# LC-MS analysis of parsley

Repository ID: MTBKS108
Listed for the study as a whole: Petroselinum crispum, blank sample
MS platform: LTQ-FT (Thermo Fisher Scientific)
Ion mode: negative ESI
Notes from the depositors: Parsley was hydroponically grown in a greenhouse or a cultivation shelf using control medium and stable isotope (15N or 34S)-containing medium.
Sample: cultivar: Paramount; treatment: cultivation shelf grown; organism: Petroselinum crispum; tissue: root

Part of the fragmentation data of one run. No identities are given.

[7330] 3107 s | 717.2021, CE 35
mz 269.069, i 387; mz 270.176, i 61; mz 447.255, i 71; mz 545.225, i 1000; mz 546.350, i 360; mz 563.234, i 962; mz 564.302, i 362; mz 673.382, i 54; mz 699.250, i 76; mz 700.244, i 43

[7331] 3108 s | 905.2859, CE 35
mz 517.217, i 108; mz 875.349, i 1000; mz 887.245, i 73

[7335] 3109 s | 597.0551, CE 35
mz 283.009, i 53; mz 511.135, i 538; mz 553.110, i 1000; mz 579.199, i 45

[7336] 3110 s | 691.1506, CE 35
mz 515.597, i 387; mz 545.424, i 484; mz 555.101, i 423; mz 632.043, i 580; mz 646.682, i 1000; mz 647.412, i 973; mz 659.024, i 442; mz 661.120, i 560; mz 672.104, i 363; mz 673.318, i 605

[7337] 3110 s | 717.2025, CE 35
mz 269.064, i 413; mz 270.060, i 87; mz 447.209, i 70; mz 545.229, i 920; mz 546.224, i 395; mz 563.289, i 1000; mz 564.245, i 443; mz 673.448, i 64; mz 699.268, i 71; mz 700.234, i 46

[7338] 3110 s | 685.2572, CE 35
mz 477.428, i 94; mz 522.565, i 260; mz 523.478, i 1000; mz 524.539, i 287; mz 564.235, i 110; mz 565.355, i 209; mz 653.277, i 63; mz 654.291, i 193; mz 667.438, i 65; mz 668.342, i 60

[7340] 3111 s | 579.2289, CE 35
mz 373.219, i 114; mz 374.108, i 189; mz 375.241, i 237; mz 385.441, i 73; mz 417.319, i 75; mz 493.417, i 144; mz 533.342, i 224; mz 535.368, i 1000; mz 545.907, i 65; mz 549.104, i 155

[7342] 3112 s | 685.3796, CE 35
mz 272.174, i 200; mz 306.095, i 74; mz 311.207, i 110; mz 373.247, i 97; mz 477.373, i 126; mz 522.352, i 243; mz 523.443, i 989; mz 564.228, i 1000; mz 653.297, i 782; mz 667.419, i 251

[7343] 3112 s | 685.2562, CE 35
mz 477.462, i 153; mz 522.629, i 312; mz 523.428, i 1000; mz 524.516, i 314; mz 564.239, i 164; mz 565.333, i 124; mz 653.246, i 219; mz 654.274, i 288; mz 667.358, i 78; mz 668.330, i 88

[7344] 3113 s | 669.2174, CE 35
mz 309.229, i 103; mz 311.061, i 1000; mz 313.251, i 88; mz 324.189, i 83; mz 327.117, i 201; mz 339.150, i 269; mz 357.193, i 96; mz 548.264, i 80; mz 639.383, i 199; mz 651.297, i 201

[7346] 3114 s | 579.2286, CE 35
mz 533.390, i 197; mz 535.264, i 1000

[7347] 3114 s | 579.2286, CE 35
mz 237.907, i 56; mz 269.136, i 71; mz 321.716, i 99; mz 375.275, i 68; mz 413.393, i 56; mz 502.220, i 81; mz 534.099, i 115; mz 535.391, i 86; mz 536.391, i 1000; mz 544.411, i 102
